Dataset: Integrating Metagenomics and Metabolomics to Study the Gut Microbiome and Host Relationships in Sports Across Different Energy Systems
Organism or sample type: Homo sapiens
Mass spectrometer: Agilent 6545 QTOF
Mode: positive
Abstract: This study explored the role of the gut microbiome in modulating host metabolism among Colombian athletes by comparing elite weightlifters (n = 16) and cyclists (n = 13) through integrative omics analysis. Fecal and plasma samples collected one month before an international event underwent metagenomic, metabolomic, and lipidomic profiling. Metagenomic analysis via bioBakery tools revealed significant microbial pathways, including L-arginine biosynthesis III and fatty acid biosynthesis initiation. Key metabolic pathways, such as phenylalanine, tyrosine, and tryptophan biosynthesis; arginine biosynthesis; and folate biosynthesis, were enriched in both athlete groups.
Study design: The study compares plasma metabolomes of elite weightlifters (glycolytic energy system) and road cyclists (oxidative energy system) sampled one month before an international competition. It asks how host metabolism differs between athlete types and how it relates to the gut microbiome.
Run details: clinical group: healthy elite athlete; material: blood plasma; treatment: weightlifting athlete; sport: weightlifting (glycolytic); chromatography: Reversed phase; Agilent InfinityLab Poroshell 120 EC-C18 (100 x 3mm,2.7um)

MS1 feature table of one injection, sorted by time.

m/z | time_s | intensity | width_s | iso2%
305.304 | 1032 | 5.2e3 | 135 | -
854.701 | 1032 | 5.1e3 | 151 | -
163.149 | 1032 | 3.5e3 | 6 | -
728.524 | 1032 | 3.5e3 | 40 | -
816.641 | 1032 | 3.3e3 | 32 | -
949.470 | 1032 | 3.2e3 | 82 | -
107.086 | 1032 | 2.9e3 | 23 | -
720.554 | 1032 | 2.6e3 | 35 | -
849.556 | 1032 | 2.3e3 | 13 | -
102.092 | 1032 | 2.0e3 | 13 | -
719.579 | 1032 | 1.9e3 | 16 | -
798.611 | 1033 | 7.1e3 | 28 | -
776.569 | 1033 | 3.0e3 | 15 | -
910.517 | 1033 | 2.7e3 | 37 | -
922.469 | 1033 | 2.3e3 | 37 | -
743.651 | 1033 | 1.8e3 | 17 | -
901.806 | 1034 | 3.0e3 | 32 | -
764.677 | 1034 | 2.4e3 | 7 | -
721.587 | 1034 | 2.4e3 | 45 | -
866.501 | 1034 | 2.2e3 | 48 | -
909.342 | 1035 | 4.4e3 | 4 | -
564.471 | 1035 | 3.3e3 | 26 | -
789.668 | 1035 | 3.2e3 | 13 | -
719.537 | 1035 | 2.6e3 | 57 | -
868.514 | 1035 | 2.3e3 | 50 | -
576.503 | 1035 | 1.9e3 | 11 | -
717.564 | 1035 | 1.8e3 | 7 | -
333.335 | 1036 | 3.9e3 | 98 | -
932.508 | 1036 | 2.6e3 | 87 | -
123.117 | 1036 | 2.4e3 | 11 | -
849.774 | 1036 | 2.4e3 | 31 | -
1003.240 | 1036 | 2.3e3 | 13 | -
924.482 | 1036 | 2.2e3 | 41 | -
857.719 | 1036 | 1.6e3 | 9 | -
537.536 | 1037 | 6.2e3 | 23 | -
773.619 | 1037 | 4.8e3 | 10 | -
586.452 | 1037 | 4.5e3 | 88 | -
1060.280 | 1037 | 3.0e3 | 18 | -
832.684 | 1037 | 2.5e3 | 13 | -
874.787 | 1037 | 2.4e3 | 7 | -
716.554 | 1037 | 2.3e3 | 11 | -
656.531 | 1037 | 1.9e3 | 8 | -
69.070 | 1037 | 1.8e3 | 10 | -
777.570 | 1037 | 1.7e3 | 7 | -
563.468 | 1038 | 8.5e3 | 20 | -
1059.290 | 1038 | 5.4e3 | 48 | -
451.376 | 1038 | 3.9e3 | 4 | -
309.279 | 1038 | 3.7e3 | 68 | -
895.005 | 1038 | 3.4e3 | 54 | -
910.015 | 1038 | 2.8e3 | 17 | -
801.616 | 1038 | 2.4e3 | 18 | -
850.611 | 1038 | 2.0e3 | 10 | -
928.476 | 1038 | 1.9e3 | 15 | -
284.332 | 1039 | 6.3e3 | 101 | -
907.497 | 1039 | 4.8e3 | 54 | -
573.451 | 1039 | 4.3e3 | 28 | -
854.628 | 1039 | 3.9e3 | 18 | -
279.093 | 1039 | 2.8e3 | 32 | -
776.613 | 1039 | 2.3e3 | 5 | -
898.463 | 1039 | 2.1e3 | 31 | -
983.057 | 1039 | 2.1e3 | 4 | -
902.813 | 1039 | 1.7e3 | 7 | -
909.512 | 1040 | 5.4e3 | 43 | -
107.049 | 1040 | 2.2e3 | 7 | -
726.659 | 1040 | 2.1e3 | 8 | -
121.040 | 1041 | 7.0e3 | 4 | -
93.034 | 1041 | 6.3e3 | 4 | -
279.160 | 1041 | 6.1e3 | 4 | -
429.241 | 1041 | 4.0e3 | 4 | -
900.803 | 1041 | 3.6e3 | 46 | -
587.455 | 1041 | 2.0e3 | 5 | -
716.559 | 1041 | 1.9e3 | 19 | -
568.429 | 1042 | 8.1e3 | 4 | -
446.121 | 1042 | 5.2e3 | 37 | -
854.655 | 1042 | 2.7e3 | 23 | -
458.350 | 1042 | 2.4e3 | 16 | -
815.686 | 1042 | 2.2e3 | 14 | -
569.480 | 1042 | 2.2e3 | 7 | -
906.493 | 1043 | 7.4e3 | 70 | -
516.424 | 1043 | 7.3e3 | 11 | -
727.628 | 1043 | 3.9e3 | 82 | -
728.560 | 1043 | 3.5e3 | 32 | -
263.237 | 1043 | 2.5e3 | 14 | -
119.086 | 1043 | 2.2e3 | 8 | -
931.168 | 1043 | 2.0e3 | 15 | -
281.248 | 1044 | 7.9e3 | 20 | -
924.270 | 1044 | 7.6e3 | 14 | -
393.298 | 1044 | 6.3e3 | 5 | -
629.379 | 1044 | 5.3e3 | 26 | -
906.850 | 1044 | 3.3e3 | 64 | -
253.253 | 1044 | 3.3e3 | 4 | -
953.708 | 1044 | 2.6e3 | 26 | -
796.737 | 1044 | 2.6e3 | 23 | -
601.480 | 1044 | 2.5e3 | 30 | -
399.251 | 1044 | 2.4e3 | 9 | -
863.790 | 1044 | 2.0e3 | 27 | -
283.264 | 1044 | 2.0e3 | 8 | -
925.271 | 1045 | 7.8e3 | 14 | 45
101.060 | 1045 | 6.8e3 | 8 | -
371.316 | 1045 | 5.5e3 | 5 | -
664.625 | 1045 | 4.5e3 | 12 | -
674.507 | 1045 | 4.4e3 | 10 | -
111.044 | 1045 | 4.3e3 | 6 | -
355.285 | 1045 | 2.6e3 | 5 | -
850.785 | 1045 | 2.6e3 | 47 | -
890.498 | 1045 | 2.4e3 | 45 | -
338.378 | 1046 | 5.4e3 | 40 | -
883.496 | 1046 | 5.2e3 | 71 | -
601.528 | 1046 | 4.7e3 | 11 | -
566.414 | 1046 | 2.7e3 | 6 | -
393.321 | 1046 | 2.4e3 | 4 | -
924.352 | 1046 | 2.3e3 | 11 | -
1081.306 | 1046 | 2.1e3 | 32 | -
571.432 | 1046 | 1.8e3 | 8 | -
312.327 | 1047 | 7.4e3 | 5 | -
729.230 | 1047 | 4.3e3 | 24 | -
886.525 | 1047 | 3.1e3 | 62 | -
866.500 | 1047 | 2.5e3 | 15 | -
930.169 | 1047 | 2.5e3 | 13 | -
823.760 | 1047 | 1.8e3 | 8 | -
807.632 | 1048 | 6.9e3 | 9 | -
589.445 | 1048 | 4.8e3 | 8 | -
976.494 | 1048 | 2.9e3 | 67 | -
948.468 | 1048 | 5.5e3 | 66 | -
561.488 | 1048 | 3.9e3 | 29 | -
558.460 | 1048 | 2.5e3 | 11 | -
895.339 | 1048 | 2.4e3 | 25 | -
280.236 | 1048 | 2.4e3 | 5 | -
828.606 | 1048 | 1.9e3 | 8 | -
579.499 | 1049 | 9.3e3 | 7 | -
598.513 | 1049 | 3.0e3 | 8 | -
822.755 | 1049 | 3.0e3 | 72 | -
752.640 | 1049 | 2.5e3 | 38 | -
546.422 | 1049 | 2.3e3 | 7 | -
1081.808 | 1049 | 2.2e3 | 17 | -
791.610 | 1049 | 2.1e3 | 8 | -
830.605 | 1049 | 2.0e3 | 9 | -
728.230 | 1050 | 6.2e3 | 24 | -
431.353 | 1050 | 6.1e3 | 8 | -
914.233 | 1050 | 6.0e3 | 31 | -
537.396 | 1050 | 5.6e3 | 14 | -
599.464 | 1050 | 4.1e3 | 32 | -
532.441 | 1050 | 3.8e3 | 21 | -
447.119 | 1050 | 3.5e3 | 35 | -
228.269 | 1050 | 3.2e3 | 90 | -
740.677 | 1050 | 3.0e3 | 19 | -
778.690 | 1050 | 2.7e3 | 41 | -
679.433 | 1050 | 2.6e3 | 8 | -
155.070 | 1050 | 2.5e3 | 23 | -
876.802 | 1050 | 2.5e3 | 25 | -
170.154 | 1051 | 8.8e3 | 5 | -
142.123 | 1051 | 8.6e3 | 5 | -
97.101 | 1051 | 8.3e3 | 4 | -
135.117 | 1051 | 7.8e3 | 5 | -
111.117 | 1051 | 6.8e3 | 5 | -
100.076 | 1051 | 6.3e3 | 6 | -
57.070 | 1051 | 5.6e3 | 8 | -
1000.790 | 1051 | 5.5e3 | 5 | -
111.080 | 1051 | 5.4e3 | 4 | -
515.414 | 1051 | 5.1e3 | 17 | -
55.054 | 1051 | 4.6e3 | 4 | -
123.117 | 1051 | 4.5e3 | 6 | -
139.112 | 1051 | 4.3e3 | 4 | -
107.086 | 1051 | 4.2e3 | 9 | -
95.086 | 1051 | 3.9e3 | 5 | -
862.787 | 1051 | 3.3e3 | 51 | -
83.086 | 1051 | 3.3e3 | 4 | -
163.148 | 1051 | 3.2e3 | 4 | -
407.334 | 1051 | 3.0e3 | 48 | -
81.070 | 1051 | 3.0e3 | 14 | -
699.597 | 1051 | 2.9e3 | 44 | -
600.469 | 1051 | 2.8e3 | 50 | -
656.511 | 1051 | 2.8e3 | 13 | -
698.595 | 1051 | 2.4e3 | 45 | -
447.346 | 1051 | 2.3e3 | 16 | -
593.599 | 1051 | 2.2e3 | 21 | -
109.101 | 1052 | 8.1e3 | 5 | -
726.625 | 1052 | 6.9e3 | 46 | -
296.296 | 1052 | 6.7e3 | 4 | -
888.803 | 1052 | 6.1e3 | 41 | -
121.101 | 1052 | 5.6e3 | 6 | -
71.086 | 1052 | 4.3e3 | 6 | -
848.771 | 1052 | 3.3e3 | 59 | -
685.438 | 1052 | 3.3e3 | 10 | -
592.464 | 1052 | 2.6e3 | 6 | -
915.193 | 1052 | 2.4e3 | 15 | -
752.677 | 1052 | 2.1e3 | 20 | -
983.393 | 1052 | 2.1e3 | 8 | -
800.560 | 1052 | 1.7e3 | 9 | -
741.645 | 1053 | 4.0e3 | 63 | -
212.238 | 1053 | 2.8e3 | 19 | -
298.381 | 1053 | 2.4e3 | 148 | -
915.232 | 1053 | 2.3e3 | 21 | -
733.617 | 1053 | 2.1e3 | 10 | -
227.201 | 1053 | 1.7e3 | 7 | -
764.524 | 1054 | 5.3e3 | 25 | -
398.342 | 1054 | 3.0e3 | 5 | -
733.607 | 1054 | 2.8e3 | 33 | -
719.575 | 1054 | 2.1e3 | 7 | -
744.207 | 1055 | 3.7e3 | 39 | -
974.480 | 1055 | 2.4e3 | 36 | -
767.701 | 1055 | 1.9e3 | 9 | -
722.590 | 1055 | 1.8e3 | 6 | -
852.270 | 1056 | 5.5e3 | 33 | -
778.581 | 1056 | 3.8e3 | 9 | -
748.532 | 1056 | 3.4e3 | 18 | -
745.207 | 1056 | 3.3e3 | 38 | -
921.460 | 1056 | 2.5e3 | 37 | -
929.169 | 1056 | 2.5e3 | 31 | -
721.592 | 1056 | 2.4e3 | 29 | -
779.603 | 1056 | 2.3e3 | 18 | -
977.498 | 1056 | 2.0e3 | 7 | -
403.240 | 1057 | 9.4e3 | 5 | -
814.685 | 1057 | 5.2e3 | 176 | -
347.178 | 1057 | 4.9e3 | 4 | -
854.619 | 1057 | 2.2e3 | 5 | -
860.613 | 1057 | 2.1e3 | 17 | -
121.072 | 1057 | 1.6e3 | 9 | -
798.602 | 1058 | 8.8e3 | 76 | -
972.466 | 1058 | 4.0e3 | 20 | -
752.524 | 1058 | 2.7e3 | 12 | -
826.593 | 1058 | 2.5e3 | 24 | -
776.605 | 1058 | 2.5e3 | 16 | -
591.430 | 1058 | 2.3e3 | 9 | -
824.648 | 1058 | 2.3e3 | 9 | -
621.499 | 1058 | 2.1e3 | 5 | -
722.544 | 1058 | 1.9e3 | 6 | -
304.333 | 1058 | 1.9e3 | 9 | -
837.674 | 1058 | 1.8e3 | 7 | -
773.622 | 1059 | 6.5e3 | 34 | -
920.455 | 1059 | 3.1e3 | 38 | -
728.521 | 1059 | 2.9e3 | 19 | -
909.682 | 1059 | 2.4e3 | 6 | -
698.256 | 1059 | 2.1e3 | 6 | -
799.633 | 1060 | 4.7e3 | 20 | -
185.078 | 1060 | 3.2e3 | 17 | -
746.206 | 1060 | 2.9e3 | 31 | -
135.044 | 1060 | 2.2e3 | 17 | -
850.601 | 1060 | 2.1e3 | 12 | -
699.594 | 1060 | 1.7e3 | 8 | -
597.510 | 1061 | 6.5e3 | 7 | -
872.541 | 1061 | 4.2e3 | 23 | -
753.570 | 1061 | 2.6e3 | 31 | -
825.614 | 1061 | 2.2e3 | 18 | -
297.083 | 1062 | 4.1e3 | 14 | -
765.561 | 1062 | 3.9e3 | 19 | -
789.663 | 1062 | 3.8e3 | 21 | -
720.553 | 1062 | 2.8e3 | 17 | -
859.602 | 1062 | 2.3e3 | 16 | -
207.032 | 1062 | 2.3e3 | 8 | -
225.044 | 1062 | 2.2e3 | 11 | -
670.469 | 1062 | 2.0e3 | 4 | -
343.016 | 1062 | 1.9e3 | 5 | -
341.018 | 1063 | 7.8e3 | 13 | -
595.494 | 1063 | 7.8e3 | 12 | -
807.633 | 1063 | 7.0e3 | 19 | -
147.066 | 1063 | 5.9e3 | 11 | -
223.064 | 1063 | 4.5e3 | 23 | -
816.630 | 1063 | 3.2e3 | 26 | -
849.551 | 1063 | 2.5e3 | 27 | -
723.540 | 1063 | 2.0e3 | 13 | -
706.213 | 1063 | 1.6e3 | 4 | -
905.482 | 1064 | 6.2e3 | 27 | -
824.614 | 1064 | 3.7e3 | 26 | -
578.487 | 1064 | 3.7e3 | 13 | -
748.566 | 1064 | 3.1e3 | 5 | -
326.966 | 1064 | 2.9e3 | 7 | -
865.526 | 1064 | 2.6e3 | 31 | -
874.555 | 1064 | 2.6e3 | 18 | -
681.493 | 1064 | 2.5e3 | 4 | -
184.099 | 1064 | 2.3e3 | 19 | -
865.489 | 1064 | 2.2e3 | 13 | -
734.621 | 1064 | 2.1e3 | 8 | -
849.655 | 1064 | 1.6e3 | 6 | -
391.285 | 1065 | 4.4e3 | 8 | -
299.062 | 1065 | 2.5e3 | 9 | -
149.059 | 1066 | 3.5e3 | 16 | -
850.564 | 1066 | 3.4e3 | 32 | -
876.571 | 1066 | 3.3e3 | 13 | -
826.552 | 1066 | 2.9e3 | 33 | -
878.703 | 1066 | 2.4e3 | 21 | -
722.592 | 1066 | 2.4e3 | 12 | -
342.019 | 1066 | 2.1e3 | 11 | -
840.590 | 1066 | 2.1e3 | 16 | -
822.634 | 1067 | 6.9e3 | 175 | -
764.559 | 1067 | 6.0e3 | 25 | -
754.572 | 1067 | 4.9e3 | 35 | -
822.597 | 1067 | 3.5e3 | 12 | -
835.656 | 1067 | 3.2e3 | 14 | -
794.057 | 1067 | 2.4e3 | 16 | -
793.055 | 1067 | 2.2e3 | 18 | -
298.379 | 1067 | 1.7e3 | 6 | -
755.543 | 1068 | 3.9e3 | 57 | -
774.653 | 1068 | 3.6e3 | 32 | -
133.086 | 1068 | 3.6e3 | 49 | -
801.622 | 1068 | 2.4e3 | 17 | -
253.253 | 1069 | 8.8e3 | 7 | -
820.583 | 1069 | 6.0e3 | 16 | -
89.060 | 1069 | 3.3e3 | 32 | -
848.650 | 1069 | 2.8e3 | 86 | -
815.690 | 1069 | 2.5e3 | 19 | -
712.541 | 1069 | 2.4e3 | 6 | -
857.584 | 1069 | 2.3e3 | 14 | -
777.577 | 1069 | 2.1e3 | 12 | -
740.522 | 1069 | 2.0e3 | 17 | -
736.573 | 1069 | 1.8e3 | 11 | -
635.464 | 1070 | 8.4e3 | 9 | 49
312.327 | 1070 | 5.2e3 | 7 | -
856.715 | 1070 | 3.9e3 | 96 | -
706.583 | 1070 | 3.1e3 | 31 | -
755.607 | 1070 | 2.9e3 | 23 | -
740.557 | 1070 | 2.9e3 | 45 | -
95.086 | 1070 | 2.6e3 | 10 | -
757.668 | 1070 | 2.4e3 | 11 | -
750.613 | 1070 | 2.1e3 | 8 | -
775.637 | 1070 | 1.9e3 | 14 | -
754.540 | 1071 | 6.5e3 | 31 | -
59.050 | 1071 | 5.7e3 | 25 | -
799.668 | 1071 | 5.2e3 | 139 | -
800.614 | 1071 | 4.3e3 | 135 | -
823.638 | 1071 | 4.2e3 | 28 | -
773.654 | 1071 | 3.8e3 | 14 | -
840.637 | 1071 | 3.3e3 | 91 | -
765.526 | 1071 | 3.1e3 | 10 | -
57.070 | 1071 | 2.2e3 | 12 | -
299.259 | 1072 | 5.5e3 | 6 | -
263.237 | 1072 | 5.3e3 | 10 | -
317.269 | 1072 | 5.0e3 | 5 | -
614.534 | 1072 | 3.8e3 | 5 | -
800.535 | 1072 | 3.3e3 | 48 | -
799.633 | 1072 | 3.0e3 | 4 | -
855.704 | 1072 | 2.8e3 | 143 | -
779.580 | 1072 | 2.7e3 | 6 | -
748.535 | 1072 | 2.6e3 | 10 | -
899.500 | 1072 | 2.5e3 | 12 | -
716.560 | 1072 | 2.0e3 | 10 | -
702.214 | 1073 | 6.8e3 | 7 | 61
889.526 | 1073 | 3.3e3 | 32 | -
746.656 | 1073 | 3.0e3 | 13 | -
177.112 | 1073 | 2.9e3 | 29 | -
778.583 | 1073 | 2.8e3 | 9 | -
846.541 | 1073 | 2.6e3 | 25 | -
741.559 | 1073 | 2.5e3 | 19 | -
117.091 | 1073 | 2.4e3 | 12 | -
233.175 | 1073 | 2.1e3 | 9 | -
728.608 | 1073 | 2.1e3 | 8 | -
653.428 | 1074 | 3.5e3 | 10 | -
118.967 | 1075 | 3.9e3 | 24 | -
720.581 | 1075 | 3.1e3 | 7 | -
811.031 | 1075 | 2.9e3 | 10 | -
813.042 | 1075 | 2.3e3 | 18 | -
802.666 | 1075 | 2.1e3 | 20 | -
738.600 | 1075 | 1.9e3 | 9 | -
886.504 | 1076 | 7.9e3 | 17 | -
860.498 | 1076 | 7.7e3 | 18 | -
747.573 | 1076 | 5.0e3 | 12 | -
888.519 | 1076 | 4.8e3 | 17 | -
753.564 | 1076 | 2.5e3 | 10 | -
585.375 | 1076 | 2.1e3 | 20 | -
862.502 | 1077 | 5.9e3 | 20 | 55
890.520 | 1077 | 3.0e3 | 32 | -
326.788 | 1077 | 2.5e3 | 9 | -
615.456 | 1078 | 4.7e3 | 10 | -
801.041 | 1078 | 2.9e3 | 13 | -
279.094 | 1078 | 2.4e3 | 17 | -
907.496 | 1078 | 2.2e3 | 15 | -
599.505 | 1078 | 2.1e3 | 26 | -
862.544 | 1078 | 2.1e3 | 8 | -
1008.427 | 1078 | 2.0e3 | 13 | -
1032.427 | 1078 | 2.0e3 | 7 | -
1034.428 | 1078 | 2.0e3 | 9 | -
148.868 | 1078 | 2.0e3 | 10 | -
597.510 | 1078 | 2.0e3 | 5 | -
1010.424 | 1078 | 1.9e3 | 8 | -
250.863 | 1079 | 6.8e3 | 12 | -
252.858 | 1079 | 5.7e3 | 9 | -
59.931 | 1079 | 3.8e3 | 17 | -
337.167 | 1079 | 3.0e3 | 17 | -
799.033 | 1079 | 3.0e3 | 20 | -
62.929 | 1079 | 2.7e3 | 14 | -
254.855 | 1079 | 2.7e3 | 5 | -
836.673 | 1079 | 2.4e3 | 7 | -
324.792 | 1079 | 2.4e3 | 5 | -
75.962 | 1079 | 2.3e3 | 25 | -
485.359 | 1079 | 2.1e3 | 27 | -
910.510 | 1079 | 1.8e3 | 17 | -
861.500 | 1080 | 5.1e3 | 18 | -
575.504 | 1080 | 2.5e3 | 17 | -
859.499 | 1080 | 2.3e3 | 25 | -
629.378 | 1080 | 2.1e3 | 20 | -
168.873 | 1080 | 2.1e3 | 4 | -
114.956 | 1080 | 1.8e3 | 22 | -
166.878 | 1080 | 1.6e3 | 8 | -
478.330 | 1081 | 9.3e3 | 24 | -
593.443 | 1081 | 6.0e3 | 10 | -
885.500 | 1081 | 5.9e3 | 16 | -
102.954 | 1081 | 4.3e3 | 26 | -
800.034 | 1081 | 3.1e3 | 18 | -
86.941 | 1081 | 3.0e3 | 18 | -
149.875 | 1081 | 2.8e3 | 11 | -
